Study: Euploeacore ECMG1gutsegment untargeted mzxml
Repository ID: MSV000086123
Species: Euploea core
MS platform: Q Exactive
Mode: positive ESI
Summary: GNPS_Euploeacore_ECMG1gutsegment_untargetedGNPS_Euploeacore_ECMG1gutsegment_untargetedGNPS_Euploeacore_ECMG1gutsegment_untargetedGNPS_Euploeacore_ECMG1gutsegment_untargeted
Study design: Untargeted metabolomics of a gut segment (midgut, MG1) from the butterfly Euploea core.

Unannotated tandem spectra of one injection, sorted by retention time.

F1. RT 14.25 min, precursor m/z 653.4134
95.0857 (7)
215.1689 (100)
215.1755 (37)
263.0866 (7)
304.3764 (14)
312.3355 (7)
340.0786 (7)
384.3216 (8)
405.7058 (10)
637.9003 (8)

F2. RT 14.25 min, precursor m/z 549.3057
215.1592 (10)
215.1662 (38)
217.8529 (2)
217.8662 (3)
304.3786 (4)
369.2269 (3)
387.2373 (4)
406.9499 (2)
429.2486 (3)
549.3030 (100)

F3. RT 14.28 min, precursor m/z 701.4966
72.0814 (4)
155.1816 (2)
216.7458 (3)
233.1284 (4)
261.1232 (19)
304.3660 (2)
332.1602 (13)
339.2029 (2)
602.2969 (2)
701.4932 (100)

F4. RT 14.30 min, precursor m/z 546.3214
303.2675 (9)
304.3763 (3)
314.0003 (3)
331.2629 (100)
348.2612 (5)
366.2715 (5)
374.3047 (5)
405.2998 (21)
405.6745 (3)
485.2659 (14)

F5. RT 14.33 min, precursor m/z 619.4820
100.1123 (2)
209.1648 (4)
210.1486 (3)
336.2277 (3)
375.3003 (5)
376.2849 (4)
392.3268 (2)
492.4150 (2)
601.4682 (21)
619.4788 (100)

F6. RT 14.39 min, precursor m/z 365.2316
85.0653 (11)
159.1168 (3)
195.1378 (3)
289.2159 (5)
291.1952 (22)
305.2109 (5)
307.2265 (26)
329.2472 (24)
347.2578 (100)
365.2297 (44)

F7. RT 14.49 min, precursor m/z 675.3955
104.9007 (4)
184.0733 (9)
217.0270 (25)
217.0338 (19)
310.2926 (4)
331.3776 (4)
433.7043 (4)
563.1412 (4)
569.5490 (4)
675.3923 (100)

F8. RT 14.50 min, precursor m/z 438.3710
111.9894 (4)
215.2744 (4)
266.2480 (4)
273.1230 (4)
375.3003 (28)
386.1920 (4)
393.3109 (100)
397.2350 (11)
405.4695 (3)
405.4874 (5)

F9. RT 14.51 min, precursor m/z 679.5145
72.8903 (6)
78.9136 (6)
78.9398 (6)
184.0733 (8)
209.1646 (10)
405.4856 (8)
452.3585 (7)
555.3682 (6)
661.5004 (18)
679.5113 (100)

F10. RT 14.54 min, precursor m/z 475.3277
78.9507 (1)
146.8781 (1)
148.1212 (1)
165.8318 (2)
271.0859 (1)
405.2740 (1)
405.3102 (3)
405.3243 (2)
451.2266 (2)
475.3251 (100)

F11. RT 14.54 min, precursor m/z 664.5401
133.9745 (7)
235.0527 (7)
263.7161 (6)
334.8255 (6)
347.0532 (6)
405.2737 (6)
405.3084 (7)
405.3414 (7)
601.4697 (15)
619.4789 (100)

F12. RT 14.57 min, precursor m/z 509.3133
217.8725 (10)
217.8775 (27)
217.8831 (17)
217.8900 (7)
217.8980 (7)
293.2107 (100)
347.2572 (15)
389.2675 (8)
491.3004 (6)
509.3104 (20)

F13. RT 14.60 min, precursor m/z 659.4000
201.0368 (4)
203.0525 (9)
322.2472 (4)
324.9117 (3)
390.9931 (3)
405.2158 (4)
405.2354 (4)
479.3337 (16)
481.3501 (36)
659.3974 (100)

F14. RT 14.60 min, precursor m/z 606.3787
86.0970 (3)
104.1073 (89)
184.0733 (100)
215.1976 (30)
215.2042 (20)
405.3276 (3)
405.3713 (4)
570.3544 (7)
588.3657 (44)
606.3779 (4)

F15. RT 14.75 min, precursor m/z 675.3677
184.0730 (7)
215.9701 (11)
215.9767 (28)
219.0170 (3)
442.1966 (2)
455.8799 (2)
495.2986 (69)
513.3081 (7)
555.3193 (3)
675.3685 (100)

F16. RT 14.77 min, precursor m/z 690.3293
173.9610 (5)
215.9717 (5)
233.9822 (15)
275.9926 (29)
294.0030 (100)
304.3784 (4)
325.9930 (4)
332.2158 (7)
510.2748 (11)
679.1893 (4)

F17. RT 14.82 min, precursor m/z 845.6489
184.0733 (6)
209.1646 (6)
304.3774 (11)
336.2272 (4)
375.3001 (5)
405.6631 (5)
680.0359 (11)
741.0123 (5)
827.6345 (22)
845.6462 (100)

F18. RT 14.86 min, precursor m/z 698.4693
111.1171 (8)
145.0494 (11)
163.0601 (7)
304.3776 (8)
405.7920 (7)
565.4161 (6)
657.3602 (100)
675.1725 (7)
679.4815 (7)
679.5112 (10)

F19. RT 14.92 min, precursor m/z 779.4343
86.0969 (2)
97.0652 (11)
184.0732 (100)
185.0765 (14)

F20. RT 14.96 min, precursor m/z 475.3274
215.2297 (16)
215.2363 (12)
322.9167 (2)
374.3206 (2)
405.6878 (2)
405.7076 (2)
405.7259 (2)
405.7415 (2)
405.7552 (2)
475.3251 (100)

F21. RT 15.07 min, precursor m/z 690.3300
173.9610 (8)
215.0589 (100)
233.9820 (19)
275.9926 (39)
294.0031 (32)
350.2261 (7)
405.3916 (6)
405.4522 (6)
405.4682 (6)
510.2747 (7)

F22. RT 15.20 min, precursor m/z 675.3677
184.0733 (15)
217.8225 (6)
217.8277 (33)
405.2654 (4)
405.2831 (5)
405.3028 (5)
405.3174 (4)
495.2988 (58)
513.3091 (9)
675.3696 (100)

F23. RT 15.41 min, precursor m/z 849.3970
345.0855 (90)
363.0958 (27)
405.1070 (26)
629.2993 (39)
655.3151 (34)
741.3517 (39)
759.3615 (26)
803.3885 (44)
821.3991 (48)
849.3937 (100)

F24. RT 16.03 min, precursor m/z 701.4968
126.8887 (4)
189.0039 (4)
215.0512 (16)
215.0578 (72)
405.4680 (4)
405.4855 (5)
435.2286 (4)
514.0533 (4)
648.6559 (4)
701.4931 (100)

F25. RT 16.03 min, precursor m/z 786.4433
184.0733 (30)
217.8672 (55)
217.8735 (17)
242.9474 (8)
275.9217 (8)
275.9530 (9)
304.3754 (10)
601.5187 (30)
738.9122 (8)
786.4402 (100)

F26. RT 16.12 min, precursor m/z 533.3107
101.0711 (3)
183.0120 (2)
203.0524 (18)
294.7398 (2)
304.3672 (3)
335.2577 (3)
353.2324 (4)
353.2444 (13)
473.3645 (2)
533.3081 (100)

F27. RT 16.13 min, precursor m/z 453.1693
97.0652 (8)
197.0412 (4)
210.1853 (5)
303.9204 (4)
330.2109 (4)
405.6719 (4)
405.6878 (7)
405.7015 (7)
435.3322 (8)
453.1670 (100)

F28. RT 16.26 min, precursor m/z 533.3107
52.9555 (3)
79.0088 (3)
79.0262 (3)
203.0524 (11)
246.8123 (3)
353.2447 (6)
405.7589 (4)
405.7868 (3)
405.8027 (11)
533.3083 (100)

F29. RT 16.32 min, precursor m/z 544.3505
85.0289 (8)
127.0388 (5)
217.0296 (10)
217.0358 (46)
291.1956 (20)
307.2265 (5)
347.2579 (100)
349.2734 (8)
365.2686 (42)
405.6574 (5)

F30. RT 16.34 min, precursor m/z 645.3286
95.0859 (12)
153.0658 (10)
268.0692 (8)
294.0483 (100)
311.0748 (36)
335.2579 (71)
405.7326 (8)
405.7465 (7)
405.7600 (7)
418.1530 (8)

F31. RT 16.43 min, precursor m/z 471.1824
215.8433 (15)
228.9783 (5)
317.1786 (42)
321.0029 (3)
335.1891 (7)
358.2051 (8)
397.1447 (8)
411.1601 (3)
453.1708 (100)
471.1815 (78)

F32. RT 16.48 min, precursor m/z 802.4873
86.0969 (15)
146.9817 (60)
184.0732 (7)
215.0296 (68)
335.2578 (100)
405.3603 (4)
463.2205 (4)
597.4874 (11)
619.4693 (48)
743.4616 (10)

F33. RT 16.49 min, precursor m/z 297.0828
137.0597 (44)
138.0630 (47)
139.0638 (20)
139.0664 (14)
233.1810 (23)
251.1913 (26)
277.1797 (10)
279.1859 (100)
281.0511 (37)
283.0302 (15)

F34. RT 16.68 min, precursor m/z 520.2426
67.0548 (3)
81.0705 (7)
88.0397 (2)
95.0859 (5)
107.0858 (3)
121.1012 (3)
167.9796 (9)
335.2577 (100)
459.1877 (27)
520.2407 (19)

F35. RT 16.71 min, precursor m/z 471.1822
228.9783 (5)
289.1458 (4)
306.9872 (4)
317.1786 (32)
321.0030 (5)
335.1893 (5)
358.2049 (9)
397.1449 (9)
453.1709 (100)
471.1816 (89)

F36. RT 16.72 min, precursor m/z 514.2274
216.8172 (49)
216.8241 (16)
317.1786 (12)
405.4576 (6)
453.1707 (100)
455.2031 (8)
467.8378 (13)
471.1808 (85)
494.1970 (27)
514.2330 (10)

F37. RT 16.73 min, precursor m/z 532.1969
191.0365 (8)
215.9672 (100)
271.9828 (11)
289.1456 (9)
304.3661 (11)
306.9878 (8)
321.0030 (15)
363.0502 (17)
415.0811 (10)
471.1438 (22)

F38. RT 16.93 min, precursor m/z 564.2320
70.0126 (4)
89.0602 (10)
124.9375 (6)
133.0860 (11)
215.1050 (69)
215.1115 (17)
234.9959 (4)
305.0438 (5)
459.1877 (100)
477.1988 (81)

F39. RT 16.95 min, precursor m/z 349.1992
81.0705 (1)
95.0860 (1)
293.2109 (2)
303.2682 (17)
331.2629 (71)
349.1983 (100)

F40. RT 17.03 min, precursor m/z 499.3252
164.0083 (2)
195.0027 (6)
196.0063 (3)
275.9659 (2)
304.3771 (3)
326.3051 (3)
327.3087 (17)
438.2091 (5)
456.2201 (19)
499.3238 (100)

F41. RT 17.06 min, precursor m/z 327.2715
77.0059 (18)
81.0704 (5)
83.0860 (5)
95.0163 (100)
97.1016 (7)
113.0267 (7)
118.0321 (46)
277.1796 (9)
309.2607 (9)
327.2712 (94)

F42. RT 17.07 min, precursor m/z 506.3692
78.9418 (40)
111.1170 (40)
123.1172 (34)
184.0733 (88)
246.7204 (35)
291.2680 (100)
304.3670 (54)
439.9980 (35)
473.3087 (34)
496.3892 (34)

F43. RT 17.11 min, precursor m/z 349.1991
303.2682 (23)
331.2629 (100)
349.1984 (15)

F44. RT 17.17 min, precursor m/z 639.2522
253.3148 (2)
286.9901 (48)
292.6846 (3)
304.3657 (4)
328.0156 (4)
405.6581 (3)
459.1878 (100)
529.5547 (3)
532.8671 (3)
639.2515 (10)

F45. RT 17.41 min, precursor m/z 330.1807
104.1073 (4)
184.0733 (6)
215.0748 (4)
215.0815 (6)
233.0912 (10)
240.0994 (3)
289.1537 (100)
303.2684 (3)
330.1802 (17)

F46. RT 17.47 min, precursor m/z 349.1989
133.1012 (3)
175.1481 (2)
179.1429 (2)
191.1429 (3)
303.2682 (20)
331.2629 (100)
349.1986 (42)

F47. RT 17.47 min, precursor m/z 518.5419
60.0816 (2)
86.0969 (5)
104.1073 (53)
125.0000 (2)
184.0733 (100)
500.3125 (5)

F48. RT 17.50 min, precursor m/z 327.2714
77.0060 (18)
81.0705 (5)
83.0861 (5)
95.0163 (100)
95.0859 (4)
97.1015 (5)
113.0267 (6)
118.0321 (46)
309.2608 (8)
327.2712 (94)

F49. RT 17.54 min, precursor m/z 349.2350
133.1012 (1)
175.1482 (1)
179.1428 (1)
191.1429 (1)
270.0032 (1)
293.2110 (1)
303.2682 (8)
326.0659 (2)
331.2630 (42)
349.2347 (100)

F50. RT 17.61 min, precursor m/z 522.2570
81.0704 (4)
88.0398 (4)
95.0860 (4)
106.0501 (3)
167.9797 (17)
184.0733 (9)
337.2736 (100)
350.2687 (3)
461.2037 (52)
522.2566 (32)

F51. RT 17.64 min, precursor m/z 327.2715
77.0060 (17)
83.0861 (5)
95.0163 (100)
95.0860 (3)
97.1015 (5)
113.0267 (6)
118.0321 (44)
215.9565 (4)
309.2607 (9)
327.2712 (95)

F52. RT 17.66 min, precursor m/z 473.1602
289.1461 (12)
291.1617 (12)
306.9877 (11)
319.1945 (27)
321.0033 (18)
335.0190 (13)
337.2047 (19)
361.0342 (9)
455.1866 (100)
473.1592 (39)

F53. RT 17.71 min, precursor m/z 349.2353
95.0859 (2)
123.1170 (1)
175.1481 (2)
179.1430 (2)
191.1429 (2)
293.2112 (3)
303.2682 (16)
326.0663 (2)
331.2630 (70)
349.2349 (100)

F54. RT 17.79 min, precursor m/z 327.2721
77.0060 (16)
81.0704 (3)
83.0861 (4)
95.0164 (100)
97.1016 (5)
113.0268 (6)
118.0321 (50)
215.9566 (4)
309.2607 (8)
327.2712 (100)

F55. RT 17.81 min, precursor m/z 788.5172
85.0290 (3)
145.0495 (5)
165.0910 (100)
184.0733 (12)
215.1432 (30)
429.3727 (6)
603.5339 (8)

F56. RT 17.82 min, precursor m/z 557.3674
112.0020 (4)
168.9240 (4)
215.1374 (72)
304.3661 (5)
404.3905 (4)
404.4571 (4)
495.3651 (15)
511.3608 (8)
539.3552 (6)
557.3659 (100)

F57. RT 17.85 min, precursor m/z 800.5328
86.0970 (23)
95.0860 (2)
146.9817 (97)
184.0732 (8)
188.0085 (4)
216.9707 (20)
465.2373 (3)
597.4874 (19)
619.4695 (100)
743.4617 (15)

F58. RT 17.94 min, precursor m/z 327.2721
77.0060 (18)
81.0705 (3)
83.0861 (4)
95.0163 (100)
97.1015 (5)
113.0267 (5)
118.0321 (46)
215.9511 (4)
309.2607 (8)
327.2711 (93)

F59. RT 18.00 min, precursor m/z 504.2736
88.0398 (100)
123.1169 (4)
155.0103 (26)
245.2264 (8)
263.2369 (16)
350.2696 (4)
363.2889 (21)
405.3632 (3)
405.4097 (3)
405.4239 (4)

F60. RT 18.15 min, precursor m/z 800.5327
81.0704 (3)
86.0970 (25)
146.9817 (100)
184.0733 (6)
188.0081 (5)
463.2213 (3)
465.2368 (3)
597.4878 (26)
619.4695 (81)
743.4617 (19)

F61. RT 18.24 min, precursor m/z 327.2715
77.0059 (16)
83.0861 (4)
95.0163 (100)
97.1015 (4)
109.1013 (3)
111.1170 (3)
113.0266 (6)
118.0321 (49)
309.2606 (7)
327.2710 (97)

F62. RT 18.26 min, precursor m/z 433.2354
98.9846 (16)
119.0856 (15)
155.0102 (22)
173.0210 (31)
243.2106 (20)
261.2212 (86)
313.2735 (48)
317.2474 (15)
335.2577 (100)
433.2324 (85)

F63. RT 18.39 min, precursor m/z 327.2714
77.0059 (16)
83.0861 (3)
95.0163 (100)
95.0859 (3)
97.1015 (5)
113.0266 (6)
118.0321 (49)
216.8799 (4)
309.2605 (8)
327.2710 (98)

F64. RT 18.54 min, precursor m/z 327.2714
77.0060 (16)
81.0705 (3)
83.0861 (4)
95.0163 (91)
95.0859 (3)
97.1015 (6)
113.0267 (6)
118.0321 (49)
309.2607 (8)
327.2711 (100)

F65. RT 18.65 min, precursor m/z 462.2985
106.8833 (30)
155.0106 (100)
265.2525 (56)
290.2846 (47)
308.2946 (45)
404.4043 (42)
404.4221 (37)
419.2440 (84)
444.2876 (30)
462.2975 (39)

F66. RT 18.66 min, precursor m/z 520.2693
86.0969 (4)
104.1073 (63)
184.0732 (100)
216.1852 (6)
337.2734 (2)
502.3287 (9)

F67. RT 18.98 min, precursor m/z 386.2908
90.9771 (4)
130.0501 (3)
215.9608 (3)
249.1851 (6)
277.1797 (100)
295.1903 (17)
297.2786 (7)
309.2060 (7)
325.3299 (4)
386.2952 (42)

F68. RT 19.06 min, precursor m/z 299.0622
215.8256 (1)
235.8951 (1)
252.9341 (1)
281.0511 (10)
283.0304 (1)
283.0476 (2)
285.0272 (1)
299.0616 (100)

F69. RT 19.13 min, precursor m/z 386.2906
73.0432 (3)
141.1441 (3)
238.9568 (3)
249.1849 (9)
252.8781 (3)
277.1797 (100)
279.9130 (4)
309.2067 (7)
318.9660 (4)
386.2955 (23)

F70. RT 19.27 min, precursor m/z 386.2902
91.0546 (12)
164.0402 (22)
217.8381 (15)
217.8434 (22)
217.8484 (10)
265.1148 (10)
277.1797 (100)
295.1903 (11)
325.3294 (17)
386.2957 (91)

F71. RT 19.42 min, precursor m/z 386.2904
91.0545 (8)
164.0401 (9)
217.8397 (22)
265.1152 (7)
277.1797 (35)
295.1904 (8)
297.2787 (4)
325.3293 (5)
345.1347 (4)
386.2955 (100)

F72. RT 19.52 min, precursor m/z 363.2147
71.0862 (1)
89.0602 (2)
133.0860 (1)
303.2682 (10)
305.2111 (1)
307.2264 (2)
331.2629 (51)
363.2139 (100)

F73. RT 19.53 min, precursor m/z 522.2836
88.0398 (5)
104.1073 (10)
105.1106 (3)
106.0500 (3)
184.0732 (100)
185.0763 (4)
186.0774 (2)
215.1964 (15)
263.2368 (2)
337.2733 (14)

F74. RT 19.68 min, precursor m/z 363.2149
179.1429 (3)
303.2681 (19)
307.2266 (3)
331.2628 (100)
363.2138 (11)

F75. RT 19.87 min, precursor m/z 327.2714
71.0862 (5)
77.0060 (19)
83.0861 (5)
95.0163 (100)
95.0859 (4)
97.1016 (5)
113.0267 (4)
118.0321 (41)
309.2607 (8)
327.2714 (88)

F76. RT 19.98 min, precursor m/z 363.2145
89.0602 (3)
133.1012 (2)
175.1481 (2)
179.1429 (6)
191.1429 (2)
289.2160 (3)
303.2682 (16)
331.2629 (100)
363.2139 (57)

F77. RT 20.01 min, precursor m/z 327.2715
71.0862 (4)
77.0060 (27)
83.0861 (4)
95.0163 (100)
95.0859 (4)
97.1016 (6)
113.0267 (4)
118.0321 (36)
309.2606 (9)
327.2713 (97)

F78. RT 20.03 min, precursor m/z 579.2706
95.0860 (4)
109.1015 (5)
215.9567 (22)
269.9673 (5)
271.9827 (100)
304.3658 (3)
313.0093 (21)
503.2444 (4)
538.2430 (13)
579.2705 (4)

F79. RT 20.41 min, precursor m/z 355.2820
91.0578 (3)
95.0163 (2)
114.0735 (2)
215.9565 (2)
276.8736 (2)
285.0095 (5)
308.8998 (13)
326.9104 (2)
331.9156 (3)
355.2816 (100)

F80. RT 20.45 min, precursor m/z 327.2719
77.0060 (16)
81.0705 (5)
95.0164 (100)
95.0860 (5)
97.1016 (5)
113.0267 (7)
118.0322 (55)
215.0446 (9)
309.2608 (8)
327.2715 (88)

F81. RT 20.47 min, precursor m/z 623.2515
265.0084 (19)
283.0188 (57)
285.9626 (13)
341.3048 (39)
443.2530 (34)
529.2236 (15)
545.2181 (100)
573.2135 (31)
605.2396 (74)
623.2498 (41)

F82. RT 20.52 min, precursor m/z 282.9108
213.8887 (5)
218.8676 (2)
231.8994 (20)
236.8783 (9)
241.8837 (11)
242.2477 (100)
249.9099 (2)
254.9153 (10)
259.8943 (21)
282.9102 (15)

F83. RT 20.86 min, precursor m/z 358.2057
317.1787 (100)
335.1892 (15)
358.2052 (34)

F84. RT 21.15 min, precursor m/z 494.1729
167.0553 (16)
223.0637 (82)
297.0819 (15)
299.0616 (100)
304.3783 (13)
305.1642 (10)
322.3376 (19)
355.0695 (41)
359.0280 (12)
404.4742 (10)

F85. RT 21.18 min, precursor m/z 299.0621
281.0510 (11)
283.0303 (1)
283.0476 (1)
299.0615 (100)

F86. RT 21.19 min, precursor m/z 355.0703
73.0475 (22)
91.0579 (81)
114.0736 (36)
268.9781 (8)
285.0095 (99)
303.0202 (16)
308.8999 (33)
326.0361 (5)
331.9158 (10)
355.0697 (100)

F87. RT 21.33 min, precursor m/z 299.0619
234.9001 (1)
234.9235 (1)
235.8954 (1)
257.9159 (1)
258.2704 (1)
258.9113 (1)
281.0512 (10)
283.0304 (1)
283.0477 (1)
299.0618 (100)

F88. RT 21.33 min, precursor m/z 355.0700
73.0475 (21)
91.0579 (75)
114.0737 (37)
268.9783 (9)
285.0097 (99)
303.0202 (16)
308.9001 (57)
326.9105 (7)
331.9160 (16)
355.0699 (100)

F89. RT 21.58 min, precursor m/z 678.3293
86.0969 (2)
184.0732 (49)
185.0767 (5)
215.0534 (32)
537.5430 (2)
591.3207 (2)
619.3148 (100)
678.3279 (38)

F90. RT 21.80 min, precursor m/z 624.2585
104.1074 (13)
342.3081 (6)
503.2438 (93)
521.2543 (20)
522.2641 (6)
537.2494 (17)
565.2443 (100)
578.2899 (6)
607.2553 (6)
624.2528 (5)

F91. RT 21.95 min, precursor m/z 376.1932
164.1432 (2)
333.1510 (9)
335.1664 (100)
344.2581 (3)
353.2119 (6)
374.1770 (3)
376.1927 (39)

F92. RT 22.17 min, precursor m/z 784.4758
137.0596 (5)
184.0732 (100)
185.0765 (8)
186.0773 (6)
231.1741 (3)
249.1847 (5)
277.1797 (34)
295.1902 (7)
611.4300 (12)
643.4563 (10)

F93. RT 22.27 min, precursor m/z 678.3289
184.0732 (46)
185.0766 (6)
619.3148 (100)
678.3280 (34)

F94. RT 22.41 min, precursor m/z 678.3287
184.0732 (100)
185.0765 (17)
304.3642 (2)
619.3149 (56)
678.3278 (22)

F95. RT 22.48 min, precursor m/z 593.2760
121.0913 (1)
214.9718 (3)
214.9793 (11)
214.9852 (2)
304.3770 (1)
407.6687 (1)
407.6849 (1)
407.7008 (1)
533.2542 (13)
593.2755 (100)

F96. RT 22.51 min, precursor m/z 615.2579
57.0707 (4)
71.0862 (4)
81.0705 (5)
85.1018 (3)
95.0859 (6)
121.1014 (4)
155.0104 (3)
217.2655 (5)
355.3205 (16)
539.2417 (100)

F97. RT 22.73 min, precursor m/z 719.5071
69.0706 (3)
95.0859 (5)
109.1014 (3)
184.0733 (19)
215.0481 (12)
215.0546 (20)
265.2522 (3)
441.2820 (40)
578.5223 (62)
719.5065 (100)

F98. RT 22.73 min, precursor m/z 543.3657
75.8805 (1)
215.0355 (12)
215.0420 (21)
319.0206 (2)
405.2433 (2)
405.2813 (2)
405.2981 (2)
405.3119 (2)
510.3728 (1)
543.3654 (100)

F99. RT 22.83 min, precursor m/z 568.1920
91.0578 (10)
215.1888 (16)
215.1950 (100)
223.0636 (51)
285.0093 (19)
299.0615 (19)
304.3654 (8)
355.0696 (96)
371.1007 (17)
550.5561 (14)

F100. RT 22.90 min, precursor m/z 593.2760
214.9730 (15)
233.0693 (1)
375.3152 (1)
407.7578 (2)
442.4366 (1)
510.5900 (1)
533.2543 (26)
534.2598 (1)
565.2806 (1)
593.2754 (100)

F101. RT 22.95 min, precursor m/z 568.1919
120.0396 (5)
215.0654 (100)
215.0729 (19)
215.0888 (7)
223.0638 (9)
287.1203 (6)
299.0616 (10)
341.6751 (6)
355.0695 (32)
364.8705 (5)

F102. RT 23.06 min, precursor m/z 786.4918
86.0970 (2)
184.0733 (100)
185.0765 (9)
186.0775 (2)
277.1798 (16)
295.1902 (4)
601.5189 (13)
613.4459 (5)
645.4723 (6)
786.5017 (11)

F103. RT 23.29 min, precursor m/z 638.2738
479.2444 (3)
503.2437 (37)
535.2701 (16)
551.2649 (14)
552.2723 (2)
579.2600 (100)

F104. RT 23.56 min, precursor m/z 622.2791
475.2129 (46)
477.2286 (19)
502.2365 (19)
503.2436 (37)
535.2702 (91)
536.2418 (23)
562.2575 (34)
563.2650 (100)
563.2891 (60)
622.2768 (25)

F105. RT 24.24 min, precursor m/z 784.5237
86.0969 (3)
184.0733 (100)
185.0766 (13)
186.0773 (4)
601.5189 (14)

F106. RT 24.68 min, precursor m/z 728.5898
71.0862 (4)
85.1017 (4)
89.0602 (19)
133.0860 (15)
177.1119 (4)
184.0733 (100)
335.2579 (7)
336.2612 (7)
337.2645 (6)
587.5039 (3)

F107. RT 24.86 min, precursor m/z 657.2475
184.0732 (3)
347.1232 (5)
379.1494 (6)
493.1786 (5)
543.2386 (3)
561.2489 (5)
579.2154 (84)
607.2101 (49)
639.2363 (100)
657.2460 (15)

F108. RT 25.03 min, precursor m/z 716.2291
91.0578 (10)
95.0859 (8)
184.0733 (9)
223.0633 (16)
285.0093 (11)
299.0615 (12)
355.0697 (43)
359.0279 (30)
575.5031 (100)
680.1597 (10)

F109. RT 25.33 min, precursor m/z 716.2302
196.2058 (18)
208.2059 (100)
222.2214 (5)
226.2163 (8)
236.2372 (6)
328.3210 (6)
506.4930 (8)
518.4930 (22)
536.5037 (9)
575.5032 (33)

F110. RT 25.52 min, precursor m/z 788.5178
167.9796 (12)
184.0733 (78)
185.9902 (6)
329.2432 (4)
439.2219 (10)
443.2531 (4)
504.2459 (10)
603.5345 (12)
745.4763 (5)
788.5172 (100)

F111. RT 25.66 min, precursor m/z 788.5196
167.9796 (15)
184.0732 (59)
185.9901 (8)
215.9395 (12)
329.2423 (5)
439.2217 (12)
504.2457 (13)
508.2773 (5)
603.5344 (7)
788.5168 (100)

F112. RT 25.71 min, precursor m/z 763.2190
167.0555 (9)
184.0733 (100)
185.0768 (14)
285.0096 (7)
299.0616 (14)
300.0609 (8)
355.0696 (15)
356.0697 (12)
359.0285 (9)
583.5488 (8)

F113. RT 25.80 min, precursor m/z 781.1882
86.0970 (3)
146.9816 (2)
184.0733 (100)
185.0766 (12)
781.1872 (12)

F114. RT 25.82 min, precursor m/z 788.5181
167.9796 (12)
184.0733 (44)
185.9902 (6)
355.0698 (4)
439.2217 (10)
504.2454 (12)
508.2766 (3)
603.5353 (4)
745.4750 (4)
788.5171 (100)

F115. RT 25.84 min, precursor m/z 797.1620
59.0498 (4)
109.1013 (3)
162.9557 (6)
184.0733 (100)
185.0767 (10)
216.7705 (40)
305.9805 (8)
334.1697 (8)
405.7406 (4)
405.7679 (9)

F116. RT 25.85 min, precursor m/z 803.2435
86.0970 (31)
146.9817 (100)
147.9852 (5)
184.0733 (59)
185.0765 (7)
188.0083 (11)
598.4909 (24)
619.4695 (14)
620.4729 (97)
744.4647 (23)

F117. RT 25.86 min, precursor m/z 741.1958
91.0578 (19)
114.0735 (13)
167.0554 (34)
215.0836 (25)
225.0426 (13)
239.0948 (24)
299.0616 (100)
344.9763 (16)
359.0281 (46)
415.0363 (19)

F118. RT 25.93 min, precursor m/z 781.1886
146.9817 (3)
184.0732 (100)
185.0765 (12)
781.1870 (44)
